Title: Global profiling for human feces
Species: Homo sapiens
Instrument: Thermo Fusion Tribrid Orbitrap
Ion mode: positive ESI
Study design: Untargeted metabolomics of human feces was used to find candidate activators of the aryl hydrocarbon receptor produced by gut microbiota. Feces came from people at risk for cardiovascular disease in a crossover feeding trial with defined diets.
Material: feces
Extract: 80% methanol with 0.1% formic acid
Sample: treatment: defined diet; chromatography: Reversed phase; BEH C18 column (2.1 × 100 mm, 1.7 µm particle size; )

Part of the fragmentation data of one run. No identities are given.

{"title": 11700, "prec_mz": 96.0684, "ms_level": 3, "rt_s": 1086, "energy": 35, "productMz": [54.0340, 59.1064, 68.0493], "intensity": [1000, 435, 538]}

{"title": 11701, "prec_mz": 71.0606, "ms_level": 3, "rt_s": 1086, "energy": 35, "productMz": [50.2951, 53.4773, 53.7037, 54.0975, 55.0294, 56.5326, 57.2260, 58.4240, 60.4063, 60.4216, 61.7727, 64.9906, 65.9360, 67.3847, 67.4627, 68.4947, 68.9436, 71.0605], "intensity": [299, 308, 314, 329, 396, 304, 325, 295, 267, 280, 309, 274, 263, 274, 337, 362, 310, 1000]}

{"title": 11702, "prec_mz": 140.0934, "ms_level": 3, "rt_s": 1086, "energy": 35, "productMz": [52.2585, 52.4224, 52.5081, 53.7360, 53.9897, 55.1813, 56.2082, 64.1381, 66.6177, 67.6014, 69.4088, 85.0461, 88.5357, 92.2132, 95.6639, 111.9049, 117.5447, 140.0917], "intensity": [930, 916, 957, 864, 896, 906, 924, 935, 875, 959, 902, 885, 876, 1000, 874, 899, 937, 973]}

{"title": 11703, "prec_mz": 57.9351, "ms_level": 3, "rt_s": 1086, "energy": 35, "productMz": [57.9351], "intensity": [1000]}

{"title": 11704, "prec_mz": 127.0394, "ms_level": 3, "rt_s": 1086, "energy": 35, "productMz": [50.7259, 57.7987, 59.0872, 66.8476, 67.3186, 73.7897, 76.6021, 82.8074, 82.9438, 83.7948, 88.9901, 90.3377, 93.0798, 94.1599, 111.4370, 119.5478, 119.9564, 127.0395], "intensity": [253, 257, 259, 245, 272, 239, 238, 299, 289, 312, 234, 234, 243, 250, 288, 235, 293, 1000]}

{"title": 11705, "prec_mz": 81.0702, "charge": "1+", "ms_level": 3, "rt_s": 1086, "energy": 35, "productMz": [52.0116, 60.0308], "intensity": [907, 1000]}

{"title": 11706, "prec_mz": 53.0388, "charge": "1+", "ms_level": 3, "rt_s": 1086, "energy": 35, "productMz": [50.6086], "intensity": [1000]}

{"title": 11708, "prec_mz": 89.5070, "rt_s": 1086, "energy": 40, "productMz": [71.9403, 72.0449, 72.0811, 72.9375], "intensity": [788, 500, 896, 1000]}

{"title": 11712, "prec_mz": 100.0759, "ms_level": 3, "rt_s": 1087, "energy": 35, "productMz": [56.0497, 100.0759], "intensity": [281, 1000]}

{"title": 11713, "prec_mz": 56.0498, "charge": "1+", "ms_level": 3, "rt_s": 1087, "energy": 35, "productMz": [50.7193, 52.1723, 53.2310, 54.0025, 54.1606, 54.4042, 56.0500], "intensity": [377, 384, 416, 423, 470, 385, 1000]}

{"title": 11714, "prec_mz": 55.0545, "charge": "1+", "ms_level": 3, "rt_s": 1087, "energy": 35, "productMz": [52.5642], "intensity": [1000]}

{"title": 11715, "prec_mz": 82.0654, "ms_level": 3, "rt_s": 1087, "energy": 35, "productMz": [50.2172, 53.8044, 54.3582, 55.0547, 56.2211, 61.8003, 62.3624, 62.8574, 69.3411, 73.1005, 73.1171, 75.5281, 78.1693, 79.7470], "intensity": [965, 998, 896, 971, 780, 947, 931, 783, 803, 939, 917, 1000, 991, 989]}

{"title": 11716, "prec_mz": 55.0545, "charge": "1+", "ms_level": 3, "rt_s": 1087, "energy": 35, "productMz": [51.2964, 53.2076], "intensity": [924, 1000]}

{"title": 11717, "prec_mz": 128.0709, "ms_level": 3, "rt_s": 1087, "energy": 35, "productMz": [53.4837, 61.9033, 90.3614], "intensity": [804, 928, 1000]}

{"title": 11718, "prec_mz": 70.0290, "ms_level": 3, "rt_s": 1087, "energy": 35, "productMz": [64.6122], "intensity": [1000]}

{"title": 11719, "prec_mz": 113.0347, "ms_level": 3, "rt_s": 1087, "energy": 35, "productMz": [59.4844, 64.5662], "intensity": [1000, 960]}

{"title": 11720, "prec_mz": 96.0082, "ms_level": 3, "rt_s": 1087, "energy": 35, "productMz": [80.7007, 81.1352, 82.1620], "intensity": [1000, 865, 864]}

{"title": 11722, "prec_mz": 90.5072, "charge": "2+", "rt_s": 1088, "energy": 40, "productMz": [56.9652, 57.5305, 57.9351, 60.6836, 61.6429, 72.0811, 97.0097, 106.0157, 108.5185, 115.9641, 116.9721, 117.0528, 121.5741, 123.1557, 133.9748, 139.9869, 140.6759, 178.2877], "intensity": [239, 116, 1000, 111, 113, 772, 158, 121, 134, 694, 416, 125, 108, 116, 262, 125, 115, 118]}

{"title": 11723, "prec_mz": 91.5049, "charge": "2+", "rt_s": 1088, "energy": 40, "productMz": [59.7803, 59.9306, 71.4601, 72.9555, 117.9600, 178.2762, 178.7155], "intensity": [278, 1000, 259, 345, 634, 575, 386]}

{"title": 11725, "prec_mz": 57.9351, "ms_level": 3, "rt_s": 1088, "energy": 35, "productMz": [51.8499, 52.0827, 54.0235, 54.1855, 54.6217, 54.9498, 55.3481], "intensity": [833, 804, 720, 1000, 875, 895, 898]}

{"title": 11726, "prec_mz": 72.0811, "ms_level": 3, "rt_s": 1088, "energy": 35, "productMz": [58.1241], "intensity": [1000]}

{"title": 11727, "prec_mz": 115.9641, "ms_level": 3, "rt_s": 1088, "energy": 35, "productMz": [59.0909, 74.9384, 82.5442, 101.8299], "intensity": [773, 1000, 894, 724]}

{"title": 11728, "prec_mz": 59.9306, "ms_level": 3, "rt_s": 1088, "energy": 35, "productMz": [50.4366, 51.5039, 52.4637, 55.3920, 55.9588], "intensity": [790, 804, 1000, 858, 915]}

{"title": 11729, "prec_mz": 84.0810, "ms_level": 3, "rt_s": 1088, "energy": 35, "productMz": [55.0545, 56.0497, 77.7836, 81.2952, 84.0810], "intensity": [73, 552, 38, 39, 1000]}

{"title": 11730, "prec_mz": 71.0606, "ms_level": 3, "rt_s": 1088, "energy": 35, "productMz": [55.0292, 63.7710, 71.0607], "intensity": [292, 299, 1000]}

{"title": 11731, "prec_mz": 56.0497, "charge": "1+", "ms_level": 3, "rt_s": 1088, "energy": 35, "productMz": [56.3152], "intensity": [1000]}

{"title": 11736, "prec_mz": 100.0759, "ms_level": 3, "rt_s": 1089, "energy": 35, "productMz": [56.0499, 66.0345, 88.1878, 100.0763], "intensity": [661, 264, 244, 1000]}

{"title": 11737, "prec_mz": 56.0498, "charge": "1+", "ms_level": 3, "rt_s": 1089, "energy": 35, "productMz": [50.5056, 52.0831], "intensity": [913, 1000]}

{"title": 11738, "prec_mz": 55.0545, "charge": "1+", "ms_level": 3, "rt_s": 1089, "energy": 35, "productMz": [50.0094, 51.1000, 51.6761, 51.9470, 52.3286], "intensity": [843, 1000, 965, 925, 834]}

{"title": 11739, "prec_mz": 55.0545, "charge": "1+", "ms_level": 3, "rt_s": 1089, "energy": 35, "productMz": [51.3573, 51.9009], "intensity": [1000, 982]}

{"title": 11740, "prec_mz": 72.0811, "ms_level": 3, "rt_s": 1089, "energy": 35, "productMz": [52.3435, 55.0548, 57.0580, 62.7594, 64.6503, 72.0809], "intensity": [242, 432, 335, 259, 286, 1000]}

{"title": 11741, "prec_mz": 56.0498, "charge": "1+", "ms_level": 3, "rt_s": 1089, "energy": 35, "productMz": [50.3044, 51.0097, 52.4638, 56.0501], "intensity": [371, 419, 386, 1000]}

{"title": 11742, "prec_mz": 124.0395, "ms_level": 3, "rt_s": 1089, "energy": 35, "productMz": [60.1533, 78.0341, 80.0496, 83.0603, 124.0395], "intensity": [90, 269, 415, 142, 1000]}

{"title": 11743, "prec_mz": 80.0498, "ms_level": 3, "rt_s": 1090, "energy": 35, "productMz": [53.0390, 73.7637, 80.0497], "intensity": [162, 49, 1000]}

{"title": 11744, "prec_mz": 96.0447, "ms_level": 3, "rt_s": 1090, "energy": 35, "productMz": [78.0334, 96.0447], "intensity": [194, 1000]}

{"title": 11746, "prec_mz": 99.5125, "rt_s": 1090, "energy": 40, "productMz": [56.0499, 79.0920, 79.9625, 90.0244], "intensity": [1000, 733, 836, 900]}

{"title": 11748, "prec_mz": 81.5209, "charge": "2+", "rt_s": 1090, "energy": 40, "productMz": [53.0389, 54.0341, 56.9651, 58.5049, 59.7072, 67.5101, 70.0132, 79.0545, 110.4625], "intensity": [133, 64, 1000, 411, 65, 279, 99, 107, 54]}

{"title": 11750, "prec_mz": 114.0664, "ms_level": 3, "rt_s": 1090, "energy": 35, "productMz": [50.4564, 51.8675, 56.3811, 57.9271, 61.8233, 63.1084, 66.6320, 70.8033, 71.7997, 75.9845, 79.6191, 82.0738, 83.0384, 84.9168, 89.1082, 103.9130, 108.8464, 110.4779], "intensity": [679, 723, 742, 815, 750, 1000, 684, 669, 772, 685, 696, 715, 839, 780, 716, 817, 960, 734]}

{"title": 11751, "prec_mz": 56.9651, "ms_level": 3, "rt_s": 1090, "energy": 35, "productMz": [50.1788, 50.4121, 50.4222, 50.7681, 51.4326, 52.9338, 53.9939, 56.9652], "intensity": [407, 316, 305, 327, 265, 240, 248, 1000]}

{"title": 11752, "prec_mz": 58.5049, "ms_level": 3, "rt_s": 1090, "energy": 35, "productMz": [50.2300, 50.3013, 50.4456, 50.4894, 50.8770, 53.1903, 54.6449, 55.1429, 55.3105, 55.3665], "intensity": [952, 835, 1000, 912, 780, 781, 825, 811, 759, 931]}

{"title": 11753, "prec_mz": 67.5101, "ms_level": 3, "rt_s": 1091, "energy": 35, "productMz": [51.6334], "intensity": [1000]}

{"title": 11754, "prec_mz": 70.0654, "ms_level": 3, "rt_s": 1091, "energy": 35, "productMz": [59.4802, 70.0654], "intensity": [112, 1000]}

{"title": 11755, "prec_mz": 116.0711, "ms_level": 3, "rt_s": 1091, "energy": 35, "productMz": [51.5286, 54.7436, 55.6319, 63.6071, 64.3763, 64.9885, 69.2044, 73.0482, 82.4128, 88.1304, 94.1895, 97.1862, 101.6864, 105.0724, 105.5857, 107.6056, 111.7629, 112.7095], "intensity": [680, 624, 614, 635, 621, 642, 728, 697, 705, 674, 616, 755, 676, 616, 690, 752, 1000, 640]}

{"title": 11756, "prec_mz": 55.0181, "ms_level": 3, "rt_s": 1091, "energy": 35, "productMz": [50.2893, 51.6298], "intensity": [1000, 858]}

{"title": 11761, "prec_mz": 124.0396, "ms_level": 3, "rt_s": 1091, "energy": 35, "productMz": [78.0341, 80.0497, 119.1388, 124.0392], "intensity": [211, 470, 101, 1000]}

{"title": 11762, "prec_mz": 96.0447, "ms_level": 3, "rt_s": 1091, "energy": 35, "productMz": [55.3400, 60.1685, 78.0341, 83.0600, 96.0448], "intensity": [89, 82, 213, 103, 1000]}

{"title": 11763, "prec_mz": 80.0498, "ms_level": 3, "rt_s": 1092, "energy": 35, "productMz": [53.0389, 53.9139, 80.0497], "intensity": [203, 40, 1000]}

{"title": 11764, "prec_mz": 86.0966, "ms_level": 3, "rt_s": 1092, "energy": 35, "productMz": [50.2370, 53.7439, 54.6646, 56.0149, 58.6190, 61.0771, 64.1879, 64.8279, 65.7731, 67.1796, 67.6138, 69.6607, 71.5721, 73.3516, 79.2172, 80.1768, 81.2141, 82.5703], "intensity": [772, 775, 846, 688, 1000, 806, 857, 795, 806, 762, 843, 831, 829, 765, 833, 751, 962, 858]}

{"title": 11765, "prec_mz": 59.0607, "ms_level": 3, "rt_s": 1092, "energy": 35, "productMz": [50.6103, 52.4429, 53.5892, 55.0869, 55.4960, 55.7593, 56.0973], "intensity": [837, 917, 1000, 743, 804, 816, 764]}

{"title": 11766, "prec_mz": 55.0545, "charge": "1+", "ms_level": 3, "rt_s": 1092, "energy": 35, "productMz": [53.7246, 53.9538], "intensity": [1000, 903]}

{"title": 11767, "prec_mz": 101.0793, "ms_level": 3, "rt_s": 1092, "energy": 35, "productMz": [51.8601, 52.3516, 52.4909, 56.3523, 60.0335, 60.5392, 61.8918, 61.9567, 62.9429, 64.1508, 64.1783, 64.3018, 67.3367, 78.1147, 78.8545, 79.5993, 80.7995, 94.1712], "intensity": [840, 784, 783, 749, 738, 897, 849, 845, 838, 754, 819, 867, 784, 800, 894, 798, 1000, 795]}

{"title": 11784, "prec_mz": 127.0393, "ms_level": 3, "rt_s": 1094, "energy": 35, "productMz": [56.7147, 127.0394], "intensity": [273, 1000]}

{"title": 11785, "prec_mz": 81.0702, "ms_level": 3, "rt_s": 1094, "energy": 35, "productMz": [52.8592, 53.4768, 55.0263, 57.1981, 57.9480, 58.1348, 59.3893, 60.5473, 64.9715, 65.4238, 67.3605, 69.2784, 69.2944, 72.8259, 76.5055], "intensity": [717, 669, 686, 642, 663, 624, 619, 636, 525, 508, 696, 717, 809, 566, 1000]}

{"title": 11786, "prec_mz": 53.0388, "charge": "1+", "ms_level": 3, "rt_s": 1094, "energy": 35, "productMz": [50.8877], "intensity": [1000]}

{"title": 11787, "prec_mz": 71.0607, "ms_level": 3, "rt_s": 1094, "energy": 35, "productMz": [55.0294, 56.0374, 57.6693, 67.1914, 71.0607], "intensity": [849, 651, 591, 487, 1000]}

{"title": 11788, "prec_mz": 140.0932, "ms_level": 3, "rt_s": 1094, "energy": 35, "productMz": [50.1831, 56.3231, 64.1927, 71.0607, 79.1070, 97.7798, 132.4089], "intensity": [840, 910, 839, 875, 780, 1000, 878]}

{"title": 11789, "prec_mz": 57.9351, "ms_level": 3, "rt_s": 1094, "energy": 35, "productMz": [51.8934, 57.9350], "intensity": [555, 1000]}

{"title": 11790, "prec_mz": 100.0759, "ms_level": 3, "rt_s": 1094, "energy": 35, "productMz": [56.0497, 100.0755], "intensity": [360, 1000]}

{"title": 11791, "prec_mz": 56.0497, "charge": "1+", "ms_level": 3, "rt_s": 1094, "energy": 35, "productMz": [56.0499], "intensity": [1000]}

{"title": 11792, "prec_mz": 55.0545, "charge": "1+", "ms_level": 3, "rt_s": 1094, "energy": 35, "productMz": [50.1593, 51.4595, 52.4981, 52.5389], "intensity": [939, 1000, 808, 792]}

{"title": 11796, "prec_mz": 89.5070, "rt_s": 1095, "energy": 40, "productMz": [71.9404, 72.0811, 72.9374, 74.9286], "intensity": [680, 1000, 779, 445]}

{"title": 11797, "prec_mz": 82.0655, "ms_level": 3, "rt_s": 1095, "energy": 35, "productMz": [52.6274, 55.0545], "intensity": [793, 1000]}

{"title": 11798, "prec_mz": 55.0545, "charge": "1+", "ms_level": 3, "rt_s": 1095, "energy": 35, "productMz": [51.9092, 52.9789], "intensity": [884, 1000]}

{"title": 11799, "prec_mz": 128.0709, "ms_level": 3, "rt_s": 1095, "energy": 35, "productMz": [77.1484, 83.6827], "intensity": [967, 1000]}

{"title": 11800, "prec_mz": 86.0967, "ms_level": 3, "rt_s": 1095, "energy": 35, "productMz": [50.0100, 52.3824, 53.3436, 54.3455, 55.2597, 56.3180, 56.7304, 58.9380, 59.9883, 61.2788, 62.0728, 62.0801, 70.5681, 70.5860, 71.1559, 72.6740, 75.0536, 78.3179], "intensity": [844, 760, 824, 747, 836, 820, 709, 848, 666, 762, 869, 903, 750, 848, 863, 744, 790, 1000]}

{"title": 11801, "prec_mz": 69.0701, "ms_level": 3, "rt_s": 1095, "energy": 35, "productMz": [51.4452, 51.4512, 54.0788, 54.0866, 55.9605, 56.9423, 61.9422, 61.9754, 61.9836, 63.4009], "intensity": [988, 1000, 736, 662, 916, 954, 672, 756, 922, 853]}

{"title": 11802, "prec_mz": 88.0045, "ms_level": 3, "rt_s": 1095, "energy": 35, "productMz": [59.1923, 79.2722], "intensity": [927, 1000]}

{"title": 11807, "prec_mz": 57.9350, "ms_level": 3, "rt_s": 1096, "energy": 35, "productMz": [51.1446, 52.8959, 53.8409, 54.7964, 55.1184, 55.4522, 57.9355], "intensity": [943, 729, 869, 919, 988, 701, 1000]}

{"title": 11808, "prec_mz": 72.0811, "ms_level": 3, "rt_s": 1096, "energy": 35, "productMz": [51.5537, 52.3671, 53.9971, 55.0415, 60.5754, 65.0320, 67.8198], "intensity": [825, 891, 775, 819, 802, 860, 1000]}

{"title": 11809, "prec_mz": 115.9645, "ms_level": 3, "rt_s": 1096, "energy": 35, "productMz": [75.2745, 92.4290], "intensity": [846, 1000]}

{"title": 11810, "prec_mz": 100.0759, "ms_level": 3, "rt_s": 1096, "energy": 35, "productMz": [56.0498, 76.7690, 100.0758], "intensity": [452, 164, 1000]}

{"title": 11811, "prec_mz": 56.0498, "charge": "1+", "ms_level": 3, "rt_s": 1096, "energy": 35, "productMz": [51.9254, 52.9246], "intensity": [1000, 989]}

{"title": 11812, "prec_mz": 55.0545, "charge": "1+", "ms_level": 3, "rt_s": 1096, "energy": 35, "productMz": [50.5862, 53.1616], "intensity": [1000, 932]}

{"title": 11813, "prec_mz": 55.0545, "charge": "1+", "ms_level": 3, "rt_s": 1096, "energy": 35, "productMz": [50.4687, 52.0371, 52.7902, 53.3370], "intensity": [949, 908, 894, 1000]}
